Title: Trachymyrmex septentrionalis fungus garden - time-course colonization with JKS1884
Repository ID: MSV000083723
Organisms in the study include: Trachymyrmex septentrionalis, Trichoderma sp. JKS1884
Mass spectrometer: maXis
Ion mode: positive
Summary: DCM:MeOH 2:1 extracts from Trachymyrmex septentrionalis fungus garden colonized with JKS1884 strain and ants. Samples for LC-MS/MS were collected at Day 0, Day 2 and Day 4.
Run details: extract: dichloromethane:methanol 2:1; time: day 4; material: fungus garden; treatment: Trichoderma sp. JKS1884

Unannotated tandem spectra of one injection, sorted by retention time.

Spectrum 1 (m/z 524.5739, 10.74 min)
above 50% of base peak: [296.329,522.590,524.573]
20-50%: [268.302,354.373]
5-20%: [95.092,239.239,254.291,256.303,269.306,270.312,272.286,282.311,284.320,297.337,300.326,324.369,328.356,329.361,352.353,370.364,506.562]
below 5%: [111.109,271.315,325.362,338.372,355.377,507.571]

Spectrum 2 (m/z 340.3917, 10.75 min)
above 50% of base peak: [340.391]

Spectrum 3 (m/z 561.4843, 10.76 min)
above 50% of base peak: [561.484]
5-20%: [284.293,559.514]
below 5%: [117.974,135.126,171.020,219.172,228.231,256.303,272.296,283.238,284.334,285.337,292.894,298.310,312.355,340.384,366.374,559.385,559.458]

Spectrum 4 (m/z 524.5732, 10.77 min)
above 50% of base peak: [522.594,524.575]
20-50%: [268.302,269.299,296.328]
5-20%: [272.294,297.332,354.371,356.383,370.377,506.568]
below 5%: [114.094,123.123,133.105,160.172,239.228,254.282,270.316,284.335,299.348,300.337,323.330,328.359,336.369,338.387,355.369,506.511,507.560]

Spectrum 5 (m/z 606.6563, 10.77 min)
above 50% of base peak: [606.652]
5-20%: [267.270,284.295,296.335,352.396]
below 5%: [95.055,109.105,181.083,221.158,251.165,270.312,284.328,297.340,298.340,300.323,320.301,323.323,324.336,326.386,329.366,341.384,354.371,483.443,551.688,587.549,590.645,604.632,604.682]

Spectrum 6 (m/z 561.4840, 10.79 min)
above 50% of base peak: [561.484]
below 5%: [105.079,123.123,256.296,284.298,310.341,312.367,340.398,364.382,520.533,559.398,559.507]

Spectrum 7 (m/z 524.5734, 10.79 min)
above 50% of base peak: [522.592,524.570]
20-50%: [268.302,296.330]
5-20%: [269.299,270.313,282.314,284.337,297.337,328.358,336.367,338.384,352.389,354.368,356.390,357.403,506.537]
below 5%: [128.142,267.272,298.316,300.341,308.340,323.353,337.417,352.350,357.376,370.376,394.429]

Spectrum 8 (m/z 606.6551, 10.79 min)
above 50% of base peak: [606.656]
5-20%: [267.271,296.327,298.309,323.327,352.390,604.672]
below 5%: [196.127,249.255,280.236,282.300,284.286,284.332,285.304,295.296,297.284,297.330,298.354,299.303,299.357,312.358,328.372,349.350,375.277,504.365,590.642,604.626]

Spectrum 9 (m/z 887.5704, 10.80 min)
above 50% of base peak: [887.567]
5-20%: [593.272]
below 5%: [133.105,205.009,211.143,212.152,231.204,283.017,296.203,304.162,305.167,382.239,515.243,529.335,547.271,575.282,577.275,592.261,714.540,827.534,827.584,828.551,829.480,856.548,870.549,884.693]

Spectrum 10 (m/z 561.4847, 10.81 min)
above 50% of base peak: [561.484]
below 5%: [101.070,115.963,214.140,219.174,282.274,284.299,284.330,312.358,340.394,393.302,520.547,558.521,559.419,559.511]

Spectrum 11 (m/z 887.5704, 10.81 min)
above 50% of base peak: [887.572]
below 5%: [124.087,149.143,211.161,247.191,283.019,296.199,326.201,331.200,445.323,459.203,461.232,473.234,515.254,547.273,548.276,575.270,593.271,757.581,759.563,797.605,809.554,827.552,828.550,855.519,869.528,885.546,885.737]

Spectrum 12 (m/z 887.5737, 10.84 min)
above 50% of base peak: [887.569]
5-20%: [283.016,575.268,827.543]
below 5%: [123.005,176.125,211.141,245.217,263.215,279.222,285.997,296.192,441.347,459.226,461.243,469.352,488.243,515.248,517.245,548.277,555.396,576.287,593.240,593.284,594.268,828.538,855.558,869.593]

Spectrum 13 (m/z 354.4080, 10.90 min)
above 50% of base peak: [354.407]
5-20%: [300.323]
below 5%: [114.127,118.123,196.203,226.249,230.141,268.287,282.314,283.316,286.285,301.322,310.341,352.233,352.394]

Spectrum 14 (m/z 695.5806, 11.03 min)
above 50% of base peak: [695.582]
below 5%: [123.125,141.074,223.090,291.178,310.315,311.284,336.210,340.290,340.386,356.322,379.176,597.462,692.257]

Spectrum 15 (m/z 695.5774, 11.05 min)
above 50% of base peak: [695.581]
below 5%: [149.135,155.068,158.073,195.104,223.092,245.224,310.359,313.298,354.374,375.208,431.268,439.269,450.496,693.471,693.578]

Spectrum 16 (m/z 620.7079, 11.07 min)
above 50% of base peak: [620.705]
20-50%: [540.004]
5-20%: [282.277,289.944,300.294,338.384,351.946,393.965,415.977,455.985,475.988,477.992,558.013,618.699]
below 5%: [284.334,331.919,332.938,340.350,352.014,372.942,391.977,426.445,433.978,457.981,559.132,604.553,604.643,618.604]

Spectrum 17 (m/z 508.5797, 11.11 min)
above 50% of base peak: [508.580]
5-20%: [356.389]
below 5%: [256.300,257.303,284.328,338.379,357.392,506.553]

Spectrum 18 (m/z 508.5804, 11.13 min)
above 50% of base peak: [508.579]
5-20%: [356.389]
below 5%: [256.300,257.303,272.299,282.312,284.331,285.328,338.377,357.388,506.571]

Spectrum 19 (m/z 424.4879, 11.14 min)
above 50% of base peak: [424.484]
5-20%: [272.298,282.312,284.322,300.325,338.377]
below 5%: [144.178,174.022,226.261,256.300,257.314,273.294,280.288,327.027,361.230,364.355,406.408,422.428,422.468]

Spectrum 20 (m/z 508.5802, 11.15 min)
above 50% of base peak: [508.579]
5-20%: [356.389]
below 5%: [256.300,257.301,282.323,284.330,338.377,357.390,506.560]

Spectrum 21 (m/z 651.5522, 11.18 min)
above 50% of base peak: [651.554]
5-20%: [266.277,300.321,648.745,649.739]
below 5%: [191.115,194.116,194.191,223.123,263.217,300.297,328.335,329.365,396.971]

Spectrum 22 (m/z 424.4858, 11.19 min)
above 50% of base peak: [424.486]
5-20%: [188.212,256.300,300.323]
below 5%: [170.205,172.193,237.108,267.029,302.337,340.396,359.263,422.480]

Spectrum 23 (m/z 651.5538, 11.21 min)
above 50% of base peak: [651.550]
20-50%: [648.745]
5-20%: [649.739]
below 5%: [121.066,165.122,270.273,277.143,284.292,338.391,340.392,352.362,352.401,356.388,357.387,368.384,478.352,538.583,632.690,634.654,635.661]

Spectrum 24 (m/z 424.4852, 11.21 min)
above 50% of base peak: [424.485]
5-20%: [172.206,228.270,282.313,338.378,422.468]
below 5%: [112.128,144.181,226.258,256.300,284.323,285.332,300.331,312.373,403.207,408.472]

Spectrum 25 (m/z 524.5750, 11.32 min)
above 50% of base peak: [522.592,524.575]
20-50%: [268.300,296.330]
5-20%: [270.308,273.295,297.336,300.326,338.371,356.385,370.407,506.563,507.560]
below 5%: [181.054,212.234,267.273,269.307,270.265,272.299,282.319,298.307,298.333,301.336,322.343,328.348,329.354,354.375,358.393]

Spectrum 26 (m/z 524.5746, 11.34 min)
above 50% of base peak: [268.299,522.560,522.594,524.574]
20-50%: [296.328]
5-20%: [267.259,269.298,272.294,282.312,284.336,300.326,328.352,356.385,370.403,506.561,507.571]
below 5%: [95.091,176.065,184.210,235.088,256.288,270.316,283.324,286.314,297.330,325.011,352.392,372.368]

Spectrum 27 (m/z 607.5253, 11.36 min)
above 50% of base peak: [607.526]
5-20%: [296.336,323.328,352.390]
below 5%: [137.135,267.266,268.267,282.315,284.326,297.328,298.311,298.345,300.332,305.138,310.310,324.338,327.328,333.198,338.377,352.320,353.400,356.390,451.229,590.654,591.661,604.626,604.651,605.671]

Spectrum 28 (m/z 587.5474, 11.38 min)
above 50% of base peak: [587.547]
below 5%: [205.126,214.121,245.149,254.290,289.247,296.339,311.294,333.264,340.386,403.270,447.238,447.307,585.517]

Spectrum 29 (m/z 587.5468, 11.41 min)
above 50% of base peak: [587.544]
below 5%: [151.096,282.308,296.343,302.248,340.356,340.399,396.416,404.344,558.018,569.375,584.601]

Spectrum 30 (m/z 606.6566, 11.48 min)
above 50% of base peak: [606.658]
5-20%: [95.089,296.335,297.339,323.334,352.396]
below 5%: [97.107,110.110,123.123,125.099,125.135,170.198,184.096,267.266,282.283,282.315,284.325,285.337,300.306,310.310,327.375,338.369,356.396,590.645,591.679,604.408,604.447,604.673]

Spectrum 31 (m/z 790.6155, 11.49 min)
above 50% of base peak: [722.630,723.637]
20-50%: [184.075]
5-20%: [95.095,194.150,420.274,421.285,659.564,717.616,724.614,725.627]
below 5%: [239.087,302.219,361.025,703.534]

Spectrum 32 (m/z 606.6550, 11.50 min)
above 50% of base peak: [606.654]
5-20%: [267.269,296.331,310.311,323.328,328.355,352.390,590.655,604.676]
below 5%: [95.096,99.126,282.280,282.312,284.286,293.135,297.336,298.347,299.347,324.340,326.385,327.336,340.391,352.322,354.365,376.396,507.491,586.379,604.631]

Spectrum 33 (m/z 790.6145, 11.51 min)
above 50% of base peak: [184.076,722.629]
20-50%: [420.267,723.631]
5-20%: [120.992,124.089,125.002,131.092,157.105,162.142,185.076,186.078,227.114,292.065,420.220,421.280,425.235,498.281,720.626,724.633,787.616]

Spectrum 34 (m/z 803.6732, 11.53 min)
above 50% of base peak: [803.676]
5-20%: [734.683,735.677,801.626]
below 5%: [265.252,275.150,366.197,407.192,776.613]

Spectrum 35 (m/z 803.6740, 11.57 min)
above 50% of base peak: [803.678]
below 5%: [292.252,345.209,369.159,393.309,556.371,559.388,597.475,623.358,735.703,800.620]

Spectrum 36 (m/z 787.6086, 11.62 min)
above 50% of base peak: [184.073]
5-20%: [138.139,160.101,185.073,207.104,211.109,412.374,613.485,722.624,787.608]
below 5%: [125.094,188.026,202.120,217.051,220.129]

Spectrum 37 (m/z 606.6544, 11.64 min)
above 50% of base peak: [606.655]
5-20%: [267.267,296.334,323.328,324.349,352.388,590.652,604.669]
below 5%: [115.089,209.078,209.111,267.944,270.321,284.333,294.318,299.340,300.328,324.292,335.188,338.369,355.236,356.386,437.235,588.320]

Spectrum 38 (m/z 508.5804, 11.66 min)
above 50% of base peak: [508.580]
20-50%: [356.387]
5-20%: [357.393]
below 5%: [256.300,284.331,338.378,506.564]

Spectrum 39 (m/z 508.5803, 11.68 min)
above 50% of base peak: [508.579]
20-50%: [356.387]
5-20%: [357.393]
below 5%: [256.300,257.306,284.330,285.335,338.375,339.388,506.528,506.564]

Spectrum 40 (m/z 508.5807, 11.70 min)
above 50% of base peak: [508.581]
20-50%: [356.387]
5-20%: [357.391]
below 5%: [256.299,257.302,284.330,285.336,338.380,339.383,506.565]

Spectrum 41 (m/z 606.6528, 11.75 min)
above 50% of base peak: [606.657]
5-20%: [267.271,282.306,296.329,323.334,353.396,355.376,604.654]
below 5%: [95.091,97.103,153.135,183.178,284.329,297.331,299.317,324.331,328.364,335.179,350.371,352.393,356.379,434.300,588.500,590.588,591.647,604.627]

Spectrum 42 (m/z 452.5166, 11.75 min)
above 50% of base peak: [452.517]
20-50%: [328.357]
5-20%: [284.327,300.328,310.350,329.352,329.382]
below 5%: [141.069,198.219,201.249,291.145,364.403,367.413,450.536]

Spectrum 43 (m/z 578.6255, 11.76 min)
above 50% of base peak: [300.327]
20-50%: [301.329]
5-20%: [116.113,170.116,178.104,240.236,256.300,267.270,270.321,272.292,279.144,295.304,296.327,297.306,297.330,324.287,324.358,326.376,340.388,342.380,437.475,562.545,562.619,563.614,576.592,576.656]

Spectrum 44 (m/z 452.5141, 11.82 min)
above 50% of base peak: [452.517]
5-20%: [282.317,284.330,300.330,310.343,328.362,340.393,384.420,398.438,433.243,450.503]
below 5%: [112.124,130.128,162.129,176.144,200.239,254.291,268.293,290.822,296.338,300.270,310.313,329.357,338.386,340.356,341.363,367.407]

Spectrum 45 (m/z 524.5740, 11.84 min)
above 50% of base peak: [268.297,522.592,524.573]
20-50%: [296.331]
5-20%: [212.240,269.308,272.293,282.318,297.338,300.319,324.359,328.355,370.409,506.565]
below 5%: [174.998,239.234,252.261,257.298,273.297,278.818,283.316,298.316,322.178,328.314,346.825,352.378,352.400,506.521]

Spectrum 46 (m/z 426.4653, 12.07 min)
above 50% of base peak: [272.292,338.375,424.486]
20-50%: [300.324,356.386,357.386]
5-20%: [172.204,273.297,282.312,301.335,324.363,339.385,340.389,382.436,426.460]
below 5%: [156.175,170.188,184.211,198.225,254.284,268.307,271.272,284.342,296.332,310.345,338.329,341.393,383.451]

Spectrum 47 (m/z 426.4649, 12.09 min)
above 50% of base peak: [272.295,338.376,356.387,424.485]
20-50%: [300.322,339.381,357.395]
5-20%: [172.206,198.224,273.298,282.316,340.393,426.467]
below 5%: [129.147,212.239,228.271,240.269,241.274,254.287,255.288,256.298,284.336,301.328,301.349,310.351,341.403,357.357,382.411]

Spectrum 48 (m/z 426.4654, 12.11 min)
above 50% of base peak: [338.375,356.385,424.485]
20-50%: [272.291,300.323,339.383]
5-20%: [114.130,172.208,268.293,340.389,357.390,382.439,426.462]
below 5%: [156.177,170.191,184.204,198.222,200.236,226.249,235.139,254.277,273.272,282.316,284.330,328.346,340.126,357.109,424.384]

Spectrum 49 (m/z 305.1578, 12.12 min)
above 50% of base peak: [305.155]
5-20%: [212.236]
below 5%: [187.087,302.302]

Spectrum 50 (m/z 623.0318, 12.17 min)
above 50% of base peak: [540.007,623.033]
20-50%: [393.971,455.988,477.990,558.020,620.707]
5-20%: [269.941,289.942,290.924,291.934,329.957,331.954,333.953,351.958,373.966,413.975,415.973,457.981,475.995,541.015]
below 5%: [250.912,309.950,353.963,478.990,539.949,559.022,602.024]

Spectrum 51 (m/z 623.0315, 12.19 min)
above 50% of base peak: [540.006,623.032]
20-50%: [393.972,475.992,477.991,558.015]
5-20%: [267.940,289.943,290.928,329.956,331.954,351.958,413.976,415.971,416.957,455.988,457.982,478.987,541.008,559.020,620.703]
below 5%: [291.937,353.956,391.968,395.970,411.984,602.017,620.651]
